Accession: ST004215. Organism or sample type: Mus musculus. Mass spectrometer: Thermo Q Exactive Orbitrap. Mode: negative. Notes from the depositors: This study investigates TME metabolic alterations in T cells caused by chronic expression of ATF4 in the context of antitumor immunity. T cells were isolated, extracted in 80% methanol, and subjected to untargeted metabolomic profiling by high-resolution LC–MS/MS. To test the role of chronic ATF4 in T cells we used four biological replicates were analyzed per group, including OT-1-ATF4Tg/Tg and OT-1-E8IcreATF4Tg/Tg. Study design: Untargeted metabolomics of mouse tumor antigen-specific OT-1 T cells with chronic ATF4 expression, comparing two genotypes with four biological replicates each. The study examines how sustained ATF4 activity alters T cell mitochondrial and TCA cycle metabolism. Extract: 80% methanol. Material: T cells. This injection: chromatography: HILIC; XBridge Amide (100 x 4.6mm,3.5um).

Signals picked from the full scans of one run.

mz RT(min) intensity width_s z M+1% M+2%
89.048 8.12 1.7e5 14 - - -
167.048 8.12 6.6e4 15 - - -
77.016 8.12 3.9e4 115 - - -
69.009 8.12 3.1e4 37 - - -
260.161 8.12 2.2e4 12 - - -
257.078 8.15 6.4e4 7 - - -
156.997 8.15 4.6e4 15 - - -
121.034 8.15 3.5e4 12 - - -
158.912 8.15 3.3e4 34 - - -
205.073 8.15 3.1e4 78 - - -
168.067 8.15 3.0e4 68 - - -
134.054 8.15 2.9e4 20 - - -
123.902 8.15 2.5e4 20 - - -
130.082 8.18 2.6e5 53 - - -
308.099 8.18 1.3e5 7 - - -
128.052 8.18 5.3e4 88 - - -
125.044 8.18 2.5e4 29 - - -
159.992 8.18 2.5e4 17 - - -
152.065 8.18 2.3e4 14 - - -
128.031 8.21 2.2e5 17 - - -
198.088 8.21 5.6e4 36 - - -
224.068 8.21 2.7e4 9 - - -
160.040 8.24 6.2e4 119 - - -
90.031 8.24 3.7e4 9 - - -
311.024 8.24 3.4e4 17 - - -
141.067 8.24 3.2e4 90 - - -
78.986 8.24 2.9e4 25 - - -
118.969 8.26 1.7e5 77 - - -
188.093 8.26 9.2e4 32 - - -
176.093 8.26 5.5e4 20 - - -
136.007 8.26 4.0e4 10 - - -
175.001 8.26 2.8e4 27 - - -
138.028 8.29 2.4e4 41 - - -
184.020 8.29 2.4e4 27 - - -
112.023 8.32 4.5e4 110 - - -
132.868 8.32 2.8e4 9 - - -
199.097 8.32 2.4e4 15 - - -
89.034 8.35 9.9e4 25 - - -
208.935 8.35 4.2e4 10 - - -
142.041 8.35 2.5e4 29 - - -
152.047 8.35 2.4e4 17 - - -
207.051 8.35 2.2e4 42 - - -
116.929 8.38 3.3e4 24 - - -
297.243 8.38 3.2e4 97 - - -
174.992 8.38 3.0e4 22 - - -
203.093 8.38 2.2e4 15 - - -
130.082 8.41 2.9e5 31 - - -
113.024 8.41 9.2e4 307 - - -
87.045 8.41 5.4e4 10 - - -
149.046 8.41 4.1e4 32 - - -
121.025 8.41 3.5e4 24 - - -
116.105 8.41 3.3e4 39 - - -
157.014 8.41 3.2e4 12 - - -
260.112 8.41 3.0e4 76 - - -
157.098 8.41 2.9e4 34 - - -
287.052 8.44 2.4e5 8 - - -
260.161 8.44 2.4e4 24 - - -
119.070 8.44 2.3e4 17 - - -
173.082 8.46 4.0e5 12 1 11 -
197.940 8.46 1.6e5 29 - - -
183.963 8.46 5.3e4 27 - - -
303.083 8.46 3.4e4 139 - - -
181.966 8.49 1.5e5 27 - - -
79.957 8.49 9.1e4 12 - - -
124.043 8.49 3.5e4 24 - - -
180.067 8.52 2.6e5 22 - - -
85.030 8.52 1.5e5 7 - - -
116.068 8.52 8.6e4 66 - - -
202.108 8.52 2.4e4 25 - - -
362.106 8.55 1.5e5 10 - - -
89.014 8.55 9.1e4 8 - - -
130.103 8.55 5.8e4 13 - - -
133.014 8.55 5.4e4 41 - - -
400.062 8.55 4.6e4 7 - - -
233.154 8.55 4.0e4 56 - - -
130.073 8.55 3.9e4 17 - - -
335.068 8.55 3.4e4 29 - - -
384.088 8.55 3.3e4 10 - - -
163.080 8.55 2.6e4 34 - - -
129.015 8.55 2.4e4 32 - - -
189.040 8.55 2.4e4 15 - - -
124.002 8.58 1.9e5 19 - - -
128.030 8.58 1.7e5 13 - - -
419.170 8.58 7.1e4 7 - - -
199.937 8.58 6.1e4 30 - - -
197.093 8.58 5.3e4 234 - - -
226.091 8.58 2.5e4 20 - - -
117.078 8.58 2.3e4 20 - - -
124.003 8.60 2.1e5 15 - - -
124.152 8.60 8.6e4 12 - - -
317.109 8.60 6.4e4 8 - - -
192.034 8.60 5.5e4 54 - - -
138.031 8.60 4.6e4 25 - - -
199.134 8.60 2.3e4 22 - - -
128.901 8.60 2.3e4 13 - - -
286.978 8.63 3.0e5 24 - - -
116.076 8.63 9.0e4 15 - - -
325.095 8.63 6.3e4 8 - - -
159.030 8.63 5.2e4 98 - - -
305.045 8.63 5.0e4 17 - - -
